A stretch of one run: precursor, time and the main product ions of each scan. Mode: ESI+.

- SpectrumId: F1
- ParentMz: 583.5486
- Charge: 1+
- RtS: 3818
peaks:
[383.427,30], [421.426,30], [446.244,35], [526.499,42]
[527.353,100], [541.101,35], [555.951,34], [565.575,42]
[579.030,56], [581.125,56]

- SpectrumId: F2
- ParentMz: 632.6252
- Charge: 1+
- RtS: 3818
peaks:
[95.084,8], [252.265,13], [253.269,8], [264.265,100]
[265.268,79], [282.275,24], [283.279,16], [315.264,6]
[316.268,10], [317.271,7]

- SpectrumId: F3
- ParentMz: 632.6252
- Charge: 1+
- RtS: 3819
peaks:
[264.248,34], [265.262,33], [282.332,4], [283.306,4]
[316.293,4], [391.431,3], [392.322,6], [393.411,5]
[603.635,14], [615.667,100]

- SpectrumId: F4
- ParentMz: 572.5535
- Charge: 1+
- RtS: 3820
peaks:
[173.101,26], [330.358,16], [424.115,17], [485.526,23]
[498.603,28], [516.408,53], [537.753,83], [544.306,19]
[551.082,37], [555.433,100]

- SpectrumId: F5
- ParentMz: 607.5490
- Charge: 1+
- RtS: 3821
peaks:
[95.084,34], [96.088,14], [97.100,17], [109.100,23]
[110.103,10], [111.115,8], [121.100,9], [123.115,12]
[135.115,10], [607.549,100]

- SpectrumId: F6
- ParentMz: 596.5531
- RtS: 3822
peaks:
[358.020,30], [423.352,51], [475.254,26], [550.565,48]
[572.522,77], [578.426,32], [584.723,100]

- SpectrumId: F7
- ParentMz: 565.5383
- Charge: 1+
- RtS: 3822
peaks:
[95.084,36], [96.088,13], [97.100,100], [98.103,37]
[109.100,26], [111.115,36], [112.119,16], [123.115,12]
[282.275,43], [310.306,46]

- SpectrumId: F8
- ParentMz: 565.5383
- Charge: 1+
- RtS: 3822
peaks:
[126.990,18], [138.143,20], [281.211,33], [291.293,27]
[471.089,18], [487.353,19], [509.362,42], [520.352,20]
[523.663,24], [547.661,100]

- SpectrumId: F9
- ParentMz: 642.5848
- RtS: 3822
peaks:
[262.249,26], [264.265,100], [276.263,23], [278.280,46]
[280.256,6], [306.293,7], [369.294,18], [383.312,13]
[537.482,11], [624.608,29]

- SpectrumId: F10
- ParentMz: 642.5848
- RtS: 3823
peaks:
[262.277,9], [340.323,9], [343.334,9], [369.353,14]
[383.410,9], [537.610,9], [584.587,10], [607.680,11]
[624.640,100], [625.590,27]

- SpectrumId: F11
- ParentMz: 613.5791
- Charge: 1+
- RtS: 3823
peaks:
[95.085,3], [105.069,3], [109.100,2], [121.099,2]
[264.265,100], [265.268,76], [297.254,8], [315.264,6]

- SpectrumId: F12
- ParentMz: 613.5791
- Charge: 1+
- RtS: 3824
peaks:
[263.261,12], [264.209,100], [265.237,77], [281.253,26]
[297.223,70], [315.264,21], [357.123,12], [371.262,46]
[373.320,21], [595.653,28]

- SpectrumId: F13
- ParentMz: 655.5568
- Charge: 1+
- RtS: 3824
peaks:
[175.145,4], [185.130,4], [199.145,4], [213.160,7]
[227.176,9], [269.223,14], [283.239,9], [293.222,23]
[311.232,66], [655.553,100]

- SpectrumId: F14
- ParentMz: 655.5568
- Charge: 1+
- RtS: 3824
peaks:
[227.143,5], [269.156,11], [283.278,10], [293.164,26]
[311.193,100], [385.266,23], [387.293,16], [563.543,13]
[636.703,5], [637.631,89]

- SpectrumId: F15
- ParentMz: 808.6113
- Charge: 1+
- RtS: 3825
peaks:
[95.084,13], [119.084,14], [146.980,36], [184.071,100]
[203.176,15], [350.373,27], [361.269,67], [389.299,17]
[448.349,29], [625.503,12]

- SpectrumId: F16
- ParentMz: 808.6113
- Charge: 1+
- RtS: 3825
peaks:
[448.340,44], [492.379,20], [625.439,28], [628.618,49]
[630.535,15], [646.256,24], [749.652,100], [750.564,18]
[765.715,74], [791.875,17]

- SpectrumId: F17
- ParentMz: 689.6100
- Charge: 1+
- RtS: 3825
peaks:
[265.188,54], [266.215,21], [333.342,19], [349.253,45]
[350.221,42], [405.329,24], [407.464,24], [615.679,27]
[629.530,31], [671.752,100]

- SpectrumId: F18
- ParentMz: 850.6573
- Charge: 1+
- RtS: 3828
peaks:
[183.968,100], [582.461,3], [709.749,6], [790.683,9]
[791.608,35]

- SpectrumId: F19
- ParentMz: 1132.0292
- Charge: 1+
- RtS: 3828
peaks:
[265.260,53], [314.280,82], [521.351,37], [875.544,48]
[1032.699,56], [1076.889,45], [1089.771,45], [1099.144,100]
[1113.897,92], [1114.819,34]

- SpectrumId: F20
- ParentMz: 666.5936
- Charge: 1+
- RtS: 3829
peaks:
[311.285,44], [339.269,42], [341.294,5], [356.338,3]
[367.305,50], [393.314,3], [610.405,7], [631.574,100]
[648.710,28], [649.623,73]

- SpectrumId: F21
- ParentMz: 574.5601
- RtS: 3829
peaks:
[219.956,2], [252.274,100], [253.132,2], [317.664,3]
[352.400,9], [354.737,3], [408.732,4], [502.329,3]
[557.775,9]

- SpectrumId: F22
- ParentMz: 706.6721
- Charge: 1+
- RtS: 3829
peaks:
[124.998,3], [184.071,100], [185.075,2], [454.215,2]
[580.354,3]

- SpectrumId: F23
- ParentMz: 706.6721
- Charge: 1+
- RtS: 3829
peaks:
[184.013,85], [454.271,6], [565.716,28], [579.509,22]
[580.389,100], [581.443,26], [630.717,25], [648.574,51]
[688.769,12], [689.673,22]

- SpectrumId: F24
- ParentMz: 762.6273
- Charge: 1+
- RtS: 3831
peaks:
[184.038,100], [185.058,4], [433.369,3], [462.263,3]
[463.267,26], [464.244,30], [505.342,3], [524.467,4]
[621.780,4], [639.701,3]

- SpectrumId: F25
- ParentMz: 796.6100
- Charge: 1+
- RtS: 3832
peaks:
[184.084,3], [264.189,4], [265.309,4], [591.622,3]
[613.648,3], [614.816,2], [616.764,10], [737.572,100]

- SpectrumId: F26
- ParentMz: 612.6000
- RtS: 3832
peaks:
[264.239,100], [366.406,5]

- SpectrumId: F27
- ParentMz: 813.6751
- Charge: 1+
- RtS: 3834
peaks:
[184.014,100], [208.003,3], [489.263,7], [606.753,3]
[672.717,4], [715.783,4], [726.634,7], [753.856,6]
[754.721,30], [795.720,23]

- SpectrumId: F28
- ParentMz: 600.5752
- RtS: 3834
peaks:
[252.232,100], [254.321,3], [294.282,2], [364.362,3]
[378.443,7], [390.345,3], [418.419,3], [432.520,3]
[583.742,17]

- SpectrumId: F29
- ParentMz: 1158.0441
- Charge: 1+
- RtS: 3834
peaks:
[681.678,31], [701.766,28], [744.015,47], [759.171,45]
[790.685,39], [1098.885,30], [1115.165,34], [1128.022,40]
[1140.125,100], [1141.184,31]

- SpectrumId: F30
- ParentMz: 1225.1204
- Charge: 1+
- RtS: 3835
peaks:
[504.370,24], [670.491,24], [899.005,23], [900.869,22]
[1074.614,31], [1165.698,26], [1166.850,31], [1174.093,19]
[1184.105,19], [1207.056,100]

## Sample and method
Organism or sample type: Homo sapiens
Acquired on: LTQ Orbitrap Velos
Study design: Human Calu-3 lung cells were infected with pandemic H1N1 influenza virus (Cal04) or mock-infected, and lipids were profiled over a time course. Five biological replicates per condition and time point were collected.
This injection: method: lipidomics LC-MS/MS, positive mode, C18 column, LTQ Orbitrap Velos; material: cultured lung cells, lipid extract; strain: Calu-3; extract: MPLEx chloroform/methanol, organic phase (lipids); time: 7 h; treatment: pandemic H1N1 influenza virus (Cal04)
Data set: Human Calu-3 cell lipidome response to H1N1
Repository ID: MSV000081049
